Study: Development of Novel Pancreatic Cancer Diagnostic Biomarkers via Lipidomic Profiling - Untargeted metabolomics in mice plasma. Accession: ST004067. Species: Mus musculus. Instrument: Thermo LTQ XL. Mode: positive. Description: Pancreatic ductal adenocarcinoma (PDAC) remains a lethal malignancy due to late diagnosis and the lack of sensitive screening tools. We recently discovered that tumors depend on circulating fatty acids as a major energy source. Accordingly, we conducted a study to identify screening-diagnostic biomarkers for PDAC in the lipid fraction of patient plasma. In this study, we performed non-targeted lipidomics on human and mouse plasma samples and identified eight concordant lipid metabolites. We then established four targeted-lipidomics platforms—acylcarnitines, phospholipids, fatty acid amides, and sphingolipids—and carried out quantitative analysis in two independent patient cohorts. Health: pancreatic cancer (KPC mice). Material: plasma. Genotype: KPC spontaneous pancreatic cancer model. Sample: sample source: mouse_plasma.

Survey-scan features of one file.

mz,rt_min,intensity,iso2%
455.299,1.50,1.1e6,-
289.097,1.50,5.9e5,-
275.081,1.52,1.3e6,-
253.099,1.53,2.0e6,-
340.110,1.53,1.1e6,-
135.101,1.53,8.0e5,-
229.140,1.56,1.7e6,-
207.158,1.56,2.6e6,-
391.228,1.58,1.4e6,-
122.125,1.58,1.3e6,-
359.202,1.59,1.8e6,-
267.115,1.63,5.4e6,-
289.097,1.63,2.5e6,-
135.101,1.64,8.6e5,-
168.047,1.67,9.5e6,-
301.099,1.67,2.6e6,-
405.244,1.71,2.2e6,-
373.218,1.71,1.7e6,-
421.315,1.72,1.0e6,-
414.213,1.76,7.9e5,-
376.258,1.79,7.1e7,3
399.243,1.79,1.8e6,-
751.509,1.80,2.0e6,-
393.284,1.81,2.1e7,-
436.315,1.81,8.6e5,-
121.122,1.82,1.8e7,-
103.111,1.82,9.5e6,-
398.240,1.82,9.0e6,-
61.064,1.82,7.3e6,-
79.075,1.82,2.2e6,-
373.218,1.89,1.2e6,-
419.259,1.90,2.2e6,-
449.347,1.91,8.4e5,-
433.275,2.12,2.4e6,-
387.233,2.12,1.6e6,-
145.016,2.12,1.2e6,-
401.249,2.12,7.4e5,-
392.253,2.24,1.7e6,-
414.234,2.24,9.2e5,-
260.236,2.30,2.1e6,-
239.160,2.30,5.8e5,-
205.074,2.32,1.1e6,-
135.101,2.32,1.0e6,-
104.114,2.36,7.3e5,-
447.290,2.39,1.9e6,-
401.249,2.39,1.1e6,-
433.275,2.39,6.6e5,-
199.168,2.51,4.5e5,-
157.083,2.53,6.2e5,-
373.272,2.60,6.7e5,-
431.275,2.60,4.3e5,-
461.306,2.70,1.3e6,-
415.264,2.70,6.7e5,-
274.273,2.73,9.4e5,-
235.168,2.73,6.6e5,-
288.288,2.87,6.2e6,-
259.189,2.98,9.6e6,-
281.171,2.98,6.3e6,-
260.230,2.98,1.7e6,-
185.116,2.98,7.0e5,-
301.140,3.05,7.3e6,-
279.158,3.05,6.7e6,-
149.023,3.05,3.6e6,-
205.084,3.05,1.7e6,-
393.309,3.16,3.7e7,3
415.291,3.16,4.7e6,-
290.283,3.18,6.3e6,-
352.305,3.23,4.7e6,-
344.278,3.23,1.6e6,-
349.234,3.27,1.9e6,-
309.202,3.35,4.7e7,-
199.168,3.35,3.9e7,-
287.220,3.35,2.4e7,-
304.247,3.35,2.0e7,-
325.176,3.35,3.2e6,-
111.116,3.36,1.4e7,-
69.069,3.37,1.8e6,-
329.257,3.46,9.6e5,-
280.161,3.49,6.6e5,-
205.085,3.50,1.0e6,-
468.306,3.58,6.6e5,-
135.101,3.59,8.1e5,-
104.114,3.59,5.4e5,-
590.486,3.60,1.0e6,-
518.322,3.63,5.1e5,-
157.083,3.63,5.4e5,-
351.322,3.65,9.2e5,-
302.143,3.65,8.4e5,-
297.238,3.65,5.1e5,-
494.322,3.70,1.3e6,-
566.320,3.71,6.9e5,-
228.231,3.75,2.7e6,-
122.125,3.75,9.5e5,-
316.320,3.80,3.0e6,-
568.337,3.80,2.9e6,-
79.075,3.81,1.7e6,-
566.319,3.81,9.4e5,-
544.337,3.83,5.4e6,-
520.337,3.86,1.8e7,5
200.200,3.86,2.2e6,-
